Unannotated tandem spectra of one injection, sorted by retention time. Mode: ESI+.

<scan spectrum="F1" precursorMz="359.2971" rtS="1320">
<mz>341.3029 285.2764 267.3105 267.2682 151.1451 137.1302 123.1183 117.0875 113.1287 111.1159 109.1026 103.0746 101.0586 99.1180 97.1012 97.0619 96.0861 95.0851 86.1035 85.1007 83.0850 82.0712 81.0688 71.0845 69.0696 67.0798 67.0543 57.0699</mz>
<h>16 9 7 19 7 10 24 7 14 27 33 8 6 21 36 6 10 62 9 67 22 7 31 100 13 6 33 5</h>
</scan>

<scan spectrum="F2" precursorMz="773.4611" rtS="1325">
<mz>767.4661 757.5031 755.5252 737.4727 719.4934 701.4492 677.4644 613.4669 612.4641 611.4613 594.4536 593.4633 336.2554 335.2605 334.2397 333.2480 261.2219 260.2432 260.2070 259.1996 241.1945 135.1087</mz>
<h>3 4 7 5 4 4 3 6 39 100 3 6 6 23 3 17 3 4 5 20 4 4</h>
</scan>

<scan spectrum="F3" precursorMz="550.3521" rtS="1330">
<mz>532.2338 531.1881 475.3304 474.3323 473.3221 314.1856 301.1786 193.0859</mz>
<h>5 9 7 32 100 6 13 7</h>
</scan>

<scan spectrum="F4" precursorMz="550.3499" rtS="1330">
<mz>475.3157 474.3287 473.3212 301.1712 245.1295 193.1053 161.1217 109.1017</mz>
<h>9 21 100 14 5 4 4 8</h>
</scan>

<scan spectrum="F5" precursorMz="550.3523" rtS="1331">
<mz>475.3477 474.3274 473.3268 385.2469 319.1984 302.1946 301.1798 245.1158 231.1052 217.0933 193.0848 177.0835 109.1001 69.0673 67.0569</mz>
<h>6 27 100 4 4 5 10 3 4 3 11 3 5 3 6</h>
</scan>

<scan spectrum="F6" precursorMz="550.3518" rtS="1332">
<mz>475.3427 474.3316 473.4859 473.3250 301.1868 283.1861 231.0962 193.0862 109.1005</mz>
<h>4 36 4 100 16 3 4 11 5</h>
</scan>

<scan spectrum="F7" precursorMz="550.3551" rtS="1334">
<mz>474.3249 473.5465 473.3209 302.1745 301.1760 284.1844 245.1362 232.1582 193.0820 109.1024</mz>
<h>40 6 100 5 21 4 5 5 8 9</h>
</scan>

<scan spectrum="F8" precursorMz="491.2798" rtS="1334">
<mz>475.2809 474.3008 473.2890 472.2746 347.2045 331.2031 330.1674 329.1694 303.2153 237.0701 219.0669</mz>
<h>6 30 100 5 4 3 3 12 4 4 4</h>
</scan>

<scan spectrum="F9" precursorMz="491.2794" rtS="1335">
<mz>475.2939 474.2952 473.5049 473.4425 473.2878 472.2874 347.1857 330.1802 329.1731 303.2006 219.0739</mz>
<h>6 31 3 5 100 5 8 3 12 3 6</h>
</scan>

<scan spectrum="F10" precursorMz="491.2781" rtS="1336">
<mz>475.2900 474.2907 473.5213 473.2891 472.2556 347.1831 330.1776 329.1768 303.1966 219.0630</mz>
<h>9 31 3 100 4 9 5 11 5 5</h>
</scan>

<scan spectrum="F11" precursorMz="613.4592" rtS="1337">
<mz>595.4719 543.4196 469.3609 403.3096 337.2690 336.2686 335.2574 333.2356 319.2623 281.2061 277.2142 262.2323 261.2194 260.2257 259.2036 241.1885 234.2260 159.1126 147.1179 125.0921 109.1001 95.0838</mz>
<h>43 29 22 27 70 33 100 66 22 22 31 30 52 25 52 29 23 34 22 27 50 45</h>
</scan>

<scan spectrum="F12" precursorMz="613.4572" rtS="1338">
<mz>596.4718 595.4648 503.3825 383.8311 338.2661 337.3008 336.2542 335.2582 334.2450 333.2405 261.2369 259.2105 241.1899 221.0912 215.1792 175.1482 163.1460 149.1405 135.1138 131.0728 109.1000 95.0811</mz>
<h>19 39 19 19 21 32 19 100 18 17 24 18 22 25 18 16 18 26 21 15 43 22</h>
</scan>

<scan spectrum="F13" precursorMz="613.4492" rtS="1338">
<mz>596.4526 595.4710 543.3745 523.4798 517.3473 500.3424 409.2959 397.3990 375.2697 337.3044 337.2694 335.2628 333.2502 259.2177 203.1807 149.1286 135.1302 123.1163 109.1145 95.0974</mz>
<h>30 42 24 26 26 24 32 27 31 47 49 100 35 34 51 29 26 23 25 34</h>
</scan>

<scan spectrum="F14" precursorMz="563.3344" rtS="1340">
<mz>545.3528 503.3387 486.3365 485.3225 392.2252 391.2095 374.2041 373.2020 332.1932 331.1890 314.1851 313.1819 275.1252 257.1878 257.1163 247.0959 245.1068 235.0966 222.0844 221.0802 207.0643 204.0695 203.0727 201.0512 173.1560 156.1418 155.1404 95.0856</mz>
<h>11 11 13 50 14 36 22 74 27 84 28 94 12 8 19 10 13 9 11 100 17 9 11 11 10 11 50 17</h>
</scan>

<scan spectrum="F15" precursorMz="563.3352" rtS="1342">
<mz>545.3476 503.3338 486.3293 485.3260 392.2124 391.2079 374.2087 373.2014 332.1895 331.1898 314.1785 313.1799 295.1689 275.1265 271.1682 257.1155 247.0985 235.0990 222.0840 221.0804 219.0628 207.0663 203.0685 155.1431 95.0874 85.1004 81.0699 71.0857</mz>
<h>8 7 18 44 9 28 12 69 21 91 21 100 6 6 7 12 9 5 13 90 5 11 11 46 8 7 6 11</h>
</scan>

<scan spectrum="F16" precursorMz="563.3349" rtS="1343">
<mz>545.3424 486.3294 485.3234 392.2142 391.2072 374.2053 373.2004 332.1920 331.1883 314.1842 313.1785 287.1977 275.1265 271.1620 257.1167 247.0950 222.0808 221.0800 219.0646 207.0650 205.0861 203.0695 156.1475 155.1427 95.0855 85.1005 81.0701 71.0865</mz>
<h>7 18 46 6 29 14 69 19 74 21 100 5 5 5 12 7 10 79 5 15 6 11 4 38 12 8 6 7</h>
</scan>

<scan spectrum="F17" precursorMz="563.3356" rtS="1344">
<mz>545.3467 503.3315 486.3264 485.3243 392.2162 391.2112 374.2046 373.1994 332.1914 331.1893 314.1820 313.1780 287.2011 275.1274 271.1654 257.1165 247.0976 222.0829 221.0806 219.0650 207.0650 203.0718 156.1460 155.1437 137.1317 95.0857 85.1005 71.0850</mz>
<h>7 5 14 43 8 29 16 63 18 77 20 100 6 6 5 11 7 10 74 6 11 9 5 40 5 9 6 8</h>
</scan>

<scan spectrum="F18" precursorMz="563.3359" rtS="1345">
<mz>545.3437 503.3293 486.3260 485.3232 392.2116 391.2134 374.2018 373.2004 332.1937 331.1898 314.1853 313.1791 287.1981 275.1273 257.1150 247.0954 235.0942 222.0854 221.0812 219.0651 207.0660 205.0835 203.0721 155.1428 95.0857 85.1016 81.0687 71.0852</mz>
<h>7 7 14 45 6 32 20 69 18 80 20 100 7 5 13 7 5 8 78 5 10 5 10 40 9 9 6 8</h>
</scan>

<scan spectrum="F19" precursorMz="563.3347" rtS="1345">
<mz>545.3499 503.3262 486.3270 485.3238 392.2172 391.2110 374.2026 373.1993 332.1903 331.1884 314.1819 313.1790 287.2010 275.1271 271.1672 257.1182 247.0950 245.1216 222.0849 221.0808 219.0650 207.0651 203.0710 155.1432 95.0864 85.1011 81.0698 71.0850</mz>
<h>9 6 13 44 6 31 20 81 19 82 21 100 8 7 8 13 8 5 10 98 5 14 13 45 8 7 5 9</h>
</scan>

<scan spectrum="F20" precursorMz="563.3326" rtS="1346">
<mz>545.3399 486.3285 485.3254 392.2114 391.2099 374.2013 373.2013 332.1905 331.1892 314.1843 313.1801 295.1683 287.1986 275.1247 271.1695 257.1192 247.0969 222.0853 221.0808 219.0626 207.0653 203.0693 156.1451 155.1432 95.0855 85.1012 81.0699 71.0859</mz>
<h>10 16 48 9 34 18 69 19 86 21 100 6 6 7 6 12 9 7 88 6 13 10 6 41 9 8 7 8</h>
</scan>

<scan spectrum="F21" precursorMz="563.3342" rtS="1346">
<mz>545.3484 486.3268 485.3241 392.2145 391.2093 374.2053 373.1991 332.1946 331.1911 314.1824 313.1781 287.1981 275.1289 271.1666 257.1186 247.0914 222.0856 221.0814 219.0661 207.0648 205.0868 203.0704 173.1527 155.1426 95.0850 85.1021 81.0698 71.0845</mz>
<h>7 17 42 8 34 16 75 18 85 22 100 8 5 5 10 8 10 82 6 12 5 11 6 45 8 8 6 9</h>
</scan>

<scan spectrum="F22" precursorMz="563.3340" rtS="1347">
<mz>545.3477 503.3357 486.3305 485.3264 392.2081 391.2111 374.2016 373.1987 332.1915 331.1895 314.1805 313.1790 295.1638 287.1991 257.1151 247.0976 222.0820 221.0813 207.0644 203.0660 173.1561 156.1428 155.1422 137.1299 95.0839 85.1028 81.0686 71.0842</mz>
<h>11 6 18 45 6 28 14 78 15 85 22 100 5 7 14 9 10 89 14 10 5 5 45 5 8 4 9 8</h>
</scan>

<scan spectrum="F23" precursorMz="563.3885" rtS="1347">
<mz>545.3491 503.3330 486.3271 485.3220 392.2169 391.2086 374.2007 373.2006 332.1935 331.1881 315.1843 314.1814 313.1792 287.2034 275.1243 271.1640 257.1191 247.0951 222.0832 221.0805 219.0650 207.0634 203.0743 155.1444 95.0840 85.1009 81.0698 71.0857</mz>
<h>10 6 19 47 7 29 19 69 16 86 5 20 100 10 5 5 17 8 12 76 5 10 10 34 11 10 9 7</h>
</scan>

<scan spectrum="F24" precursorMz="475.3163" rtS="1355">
<mz>473.3247 306.2070 304.1949 303.1917 302.2472 302.1879 301.1790 285.1806 283.1673 255.1669 233.1181 232.1028 231.0995 218.1111 217.0912 203.0682 197.1169 194.0919 193.0859 192.2102 192.0783 185.0902 173.1521 155.1417 137.1335 109.0996 71.0837 67.0522</mz>
<h>13 7 20 100 5 11 24 7 9 7 6 8 12 8 7 5 8 9 54 5 7 6 14 8 8 10 5 10</h>
</scan>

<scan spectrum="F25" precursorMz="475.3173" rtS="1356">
<mz>473.3320 320.1973 304.2031 303.1963 302.2688 302.1790 301.1779 283.1904 231.2081 231.1045 218.0939 217.0858 194.0880 193.0892 179.0674 175.0717 174.1590 173.1549 155.1425 139.0375 109.1016 103.0822 101.0662 95.0847 85.1029 83.0843 69.0704 57.0676</mz>
<h>28 4 14 100 6 13 22 5 5 8 6 10 10 35 7 4 5 9 8 5 33 4 5 10 7 5 6 4</h>
</scan>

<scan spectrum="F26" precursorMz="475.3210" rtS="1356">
<mz>473.3264 360.7488 319.1953 304.1997 303.1966 302.1818 301.1766 285.2168 285.1802 231.0959 219.0977 217.0872 205.0894 203.1051 201.1152 194.0926 193.0853 179.0762 173.1600 155.1423 137.1333 110.1011 109.1002 103.0740 95.0843 71.0841 67.0535</mz>
<h>19 4 4 25 100 12 21 6 5 5 4 6 7 3 4 6 45 4 9 10 4 3 10 3 6 6 8</h>
</scan>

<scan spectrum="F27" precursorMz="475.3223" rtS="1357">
<mz>473.3218 319.1914 304.1963 303.1953 302.1823 301.1779 285.1920 283.1648 231.0990 218.1017 217.0813 215.1018 205.0838 194.0884 193.0864 179.0703 175.0770 174.1532 173.1537 155.1429 109.1021 95.0848 81.0732 71.0842 67.0581</mz>
<h>18 3 21 100 8 16 4 5 8 4 5 3 4 8 48 5 3 3 17 8 13 6 3 3 4</h>
</scan>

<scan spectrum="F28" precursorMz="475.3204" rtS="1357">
<mz>473.3208 319.1889 304.2734 304.1972 303.1945 302.1846 301.1787 285.1859 231.1042 217.1306 217.0886 205.0898 194.0911 193.0864 179.0696 175.0689 174.1553 173.1525 155.1405 109.0994 85.0997 71.0864 67.0556</mz>
<h>18 5 3 23 100 8 15 5 5 3 6 3 4 47 4 4 3 17 7 13 5 3 5</h>
</scan>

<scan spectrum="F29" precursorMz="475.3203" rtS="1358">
<mz>473.3181 304.1986 303.1944 302.1821 301.1793 231.0979 219.0988 218.0919 217.0833 194.0898 193.0854 173.1530 155.1422 109.1009</mz>
<h>11 21 100 5 14 4 3 3 4 9 36 13 8 9</h>
</scan>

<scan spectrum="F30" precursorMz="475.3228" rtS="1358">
<mz>473.3259 319.1832 305.1992 304.1956 303.1955 302.1829 301.1811 231.1010 218.0936 194.0915 193.0860 173.1521 155.1414 109.1000 89.0593 81.0686 71.0847 67.0538</mz>
<h>15 3 3 20 100 7 12 4 4 7 36 11 12 9 4 6 3 3</h>
</scan>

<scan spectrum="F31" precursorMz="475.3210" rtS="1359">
<mz>475.3271 473.3231 319.1904 304.1989 303.1937 302.1889 301.1782 231.0992 219.1017 217.0874 205.0882 194.0868 193.0861 173.1527 155.1423 109.1007 95.0830 81.0713</mz>
<h>4 14 3 15 100 7 11 6 3 6 4 4 40 11 7 9 3 3</h>
</scan>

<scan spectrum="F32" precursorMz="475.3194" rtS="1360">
<mz>475.3251 473.3247 304.1941 303.1942 302.1811 301.1769 231.1018 217.0863 194.0883 193.0863 174.1562 173.1525 155.1411 109.0996 81.0676</mz>
<h>3 11 27 100 5 11 4 5 5 41 4 10 11 9 4</h>
</scan>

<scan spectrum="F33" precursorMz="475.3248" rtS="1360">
<mz>473.3263 321.2108 304.1987 303.1952 302.1858 301.1811 285.1942 231.1024 219.1001 218.0931 217.0872 194.0906 193.0865 173.1556 156.1432 155.1399 109.0998 71.0847</mz>
<h>16 4 16 100 7 12 4 6 3 3 4 8 36 15 4 8 10 6</h>
</scan>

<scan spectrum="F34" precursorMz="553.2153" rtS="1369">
<mz>511.3875 476.2073 475.2668 475.2073 457.1977 345.1514 328.1596 327.1590 301.2263 132.0529 131.0495</mz>
<h>5 15 9 36 6 8 6 9 5 9 100</h>
</scan>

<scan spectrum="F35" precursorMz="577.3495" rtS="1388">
<mz>559.3749 500.3537 499.3504 392.2092 391.2175 374.2031 373.1982 332.1941 331.2912 331.1934 314.1822 313.1761 287.2052 275.1291 257.1104 247.1002 231.0998 222.0880 221.0805 219.0730 207.0972 207.0588 203.0733 169.1595 109.1024 95.0849 85.1002 71.0923</mz>
<h>10 14 49 10 29 23 78 14 10 78 18 100 12 9 15 13 9 9 89 8 8 19 13 27 7 19 7 8</h>
</scan>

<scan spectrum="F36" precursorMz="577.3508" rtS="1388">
<mz>559.3765 517.3519 500.3692 499.3337 392.2073 391.2137 374.2039 373.1975 332.1884 331.1869 314.2253 314.1733 313.1823 287.1956 271.1755 257.1803 257.1158 245.1221 235.0990 222.0845 221.0819 219.0695 203.0691 169.1576 151.1503 109.1017 95.0833 85.0999</mz>
<h>12 8 19 59 9 51 16 79 16 89 8 26 100 15 10 10 12 8 8 11 87 8 13 53 9 8 18 11</h>
</scan>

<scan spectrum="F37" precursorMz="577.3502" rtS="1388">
<mz>559.3795 517.3438 500.3501 499.3382 392.2119 391.2095 374.2033 373.1982 333.2019 332.1983 331.1883 329.1732 315.1751 314.1783 313.1799 275.1295 257.1142 247.1341 245.1217 222.0876 221.0821 207.0659 205.0816 203.0684 169.1577 109.1020 95.0847 85.1011</mz>
<h>13 8 13 46 8 27 25 100 6 18 86 7 7 17 96 10 13 8 6 10 79 10 9 12 42 11 15 10</h>
</scan>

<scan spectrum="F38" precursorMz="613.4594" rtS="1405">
<mz>595.4702 557.4427 336.2530 335.2505 333.3130 333.2431 317.2387 277.2501 267.2007 261.2223 247.2054 241.1838 239.2094 173.1304 123.1170 109.1000 107.0823</mz>
<h>94 25 33 100 26 36 29 27 27 79 29 26 25 34 38 29 33</h>
</scan>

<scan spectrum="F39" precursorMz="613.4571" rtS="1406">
<mz>596.5775 596.5065 595.4864 539.4420 511.3882 435.2831 359.2605 337.3162 337.2658 336.3116 336.2545 335.2538 333.2485 317.2435 315.2439 294.2239 281.2386 277.2362 261.2180 260.2062 259.2017 241.1747 193.1584 165.1633 121.1014 109.1034 107.0852 95.0861</mz>
<h>25 41 43 24 35 23 25 33 77 23 47 100 59 23 23 25 29 23 88 35 36 23 25 25 29 30 44 29</h>
</scan>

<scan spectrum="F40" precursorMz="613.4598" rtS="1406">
<mz>597.5423 596.4712 595.4620 544.4030 539.5535 539.4423 521.4183 503.3713 423.2886 347.2468 338.2698 337.2697 336.2562 335.2597 333.2460 319.2197 309.2256 279.2284 261.2194 259.2069 178.1641 147.1187 135.1149 133.1004 109.0988 95.0837 93.0679 81.0705</mz>
<h>28 60 83 37 24 52 24 25 25 27 34 50 27 100 61 43 25 32 68 53 30 31 63 32 56 37 26 38</h>
</scan>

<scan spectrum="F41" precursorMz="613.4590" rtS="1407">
<mz>596.5105 595.4968 595.4648 490.3591 477.3886 338.2807 337.2677 336.3351 336.2816 335.2588 333.2389 263.2379 261.2199 259.2065 231.2061 213.1522 207.1585 183.2027 173.1329 161.1336 149.1346 123.1158 121.1028 109.1024 107.0811 95.0848 93.0741 81.0650</mz>
<h>21 28 30 16 15 20 45 15 16 100 38 18 48 23 15 19 16 17 17 15 30 24 15 20 14 27 20 21</h>
</scan>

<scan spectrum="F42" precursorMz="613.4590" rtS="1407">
<mz>595.4656 586.4187 539.4547 529.4073 521.4335 504.3702 489.3611 487.3128 347.2548 341.2912 337.2718 336.2593 335.3537 335.2604 333.2491 323.2569 279.2040 261.2201 259.2023 220.8696 191.1947 147.1165 137.1273 135.1192 121.1015 109.0975 93.0697 81.0710</mz>
<h>53 19 27 18 26 24 17 17 17 17 44 25 17 100 56 22 17 45 51 17 17 19 20 29 16 32 27 17</h>
</scan>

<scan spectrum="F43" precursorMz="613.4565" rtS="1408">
<mz>596.4656 595.4730 557.4163 503.4185 435.3012 355.2910 337.2609 336.3108 336.2608 335.2574 333.2436 289.2611 282.2254 279.1980 261.2214 259.2014 247.1991 231.2059 188.1527 161.1377 157.0991 149.1309 147.1158 135.1219 123.1107 121.0984 109.0994 105.0700</mz>
<h>51 42 17 20 18 25 63 16 43 100 35 19 17 28 52 30 16 21 18 23 17 32 24 21 36 23 40 18</h>
</scan>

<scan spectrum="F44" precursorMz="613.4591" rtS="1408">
<mz>596.4968 595.4885 543.3905 539.4558 503.3700 337.2643 336.2534 335.2631 334.2470 333.2367 313.2614 279.1954 277.2166 269.2497 261.2174 259.2134 241.1918 213.1558 159.1174 150.1436 149.1360 135.1113 133.1013 123.1196 121.0969 109.1013 95.0859 81.0701</mz>
<h>25 47 19 26 25 72 37 100 20 48 20 40 19 19 54 36 26 20 31 20 19 27 23 24 20 19 37 24</h>
</scan>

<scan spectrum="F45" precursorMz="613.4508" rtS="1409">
<mz>596.4601 595.4734 504.3893 338.2729 337.2781 336.2603 335.2573 333.2374 328.2170 323.2518 313.2620 263.2344 263.1948 261.2260 259.2006 258.2287 173.1328 161.1308 149.1340 147.1148 133.1009 124.1234 123.1163 123.0762 109.0978 107.0835 95.0849 81.0694</mz>
<h>20 59 17 19 42 27 100 47 17 19 19 21 22 30 39 16 19 16 16 24 24 17 24 18 22 19 48 29</h>
</scan>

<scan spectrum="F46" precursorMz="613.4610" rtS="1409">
<mz>596.4747 595.4623 529.4235 521.4879 338.2740 337.2632 336.2524 335.2610 323.2562 279.1927 264.1651 263.1568 262.2260 261.2201 259.2050 191.1733 163.1418 161.1289 157.1034 150.1343 149.1307 137.1415 123.1163 109.0990 107.0840 95.0842 81.0729 69.0713</mz>
<h>34 77 23 24 34 47 25 100 24 26 32 25 27 54 59 30 25 24 21 21 27 21 54 27 31 49 41 21</h>
</scan>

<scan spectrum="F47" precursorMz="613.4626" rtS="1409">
<mz>596.4521 595.4589 583.7637 544.4052 529.4091 523.4168 521.5024 337.2801 336.2567 335.2651 333.2324 261.2182 259.1992 255.1911 189.1608 163.1450 159.1196 151.1454 137.1331 135.1213 123.1150 121.1036 109.1012 107.0860 95.0877 83.0821 81.0692 67.0552</mz>
<h>33 100 28 31 25 26 32 85 59 93 39 83 53 35 24 35 29 35 26 24 31 30 37 26 57 28 51 39</h>
</scan>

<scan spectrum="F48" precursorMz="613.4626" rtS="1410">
<mz>596.5099 595.4686 576.4517 544.5120 529.3825 477.3776 338.2751 337.3247 337.2712 336.2646 335.2563 334.3293 333.2397 319.2172 261.2180 259.2025 243.2154 231.2034 163.1465 149.1295 147.1156 135.1167 123.1178 121.1003 109.1008 107.0819 95.0875 81.0696</mz>
<h>26 64 23 24 31 23 36 40 52 30 100 23 40 22 70 51 36 22 29 29 36 27 31 44 47 26 32 44</h>
</scan>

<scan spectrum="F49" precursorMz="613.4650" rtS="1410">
<mz>596.5673 596.5089 595.4741 539.4469 529.3882 503.3950 391.2923 337.2671 336.2492 335.2547 333.2403 317.2521 304.2469 295.2255 273.1583 263.2335 263.1721 261.2203 259.2035 227.1458 187.1577 173.1309 161.1340 149.1272 147.1183 135.1199 119.0805 109.1005</mz>
<h>20 21 54 14 22 14 19 28 18 100 64 13 15 19 16 15 15 48 22 14 17 15 18 14 17 17 14 28</h>
</scan>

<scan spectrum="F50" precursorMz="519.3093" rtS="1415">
<mz>503.3288 502.3262 502.0536 501.5809 501.3191 500.3485 499.2946 347.1831 345.1625 329.1756 219.0643 191.0998 144.1030</mz>
<h>7 35 6 7 100 6 5 11 6 11 6 7 6</h>
</scan>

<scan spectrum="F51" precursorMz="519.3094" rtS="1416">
<mz>503.3521 502.3256 501.3201 500.2882 348.1859 347.1985 329.1635 328.1599 303.1982 237.0821 191.0990 126.1125</mz>
<h>6 35 100 6 4 5 13 5 6 5 6 5</h>
</scan>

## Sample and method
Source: Eremophila lehmanniana
Mass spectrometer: micrOTOF-Q II
Sample: phylogenetic clade: h14; material: leaf extract; setting: southwestern temperate
Title: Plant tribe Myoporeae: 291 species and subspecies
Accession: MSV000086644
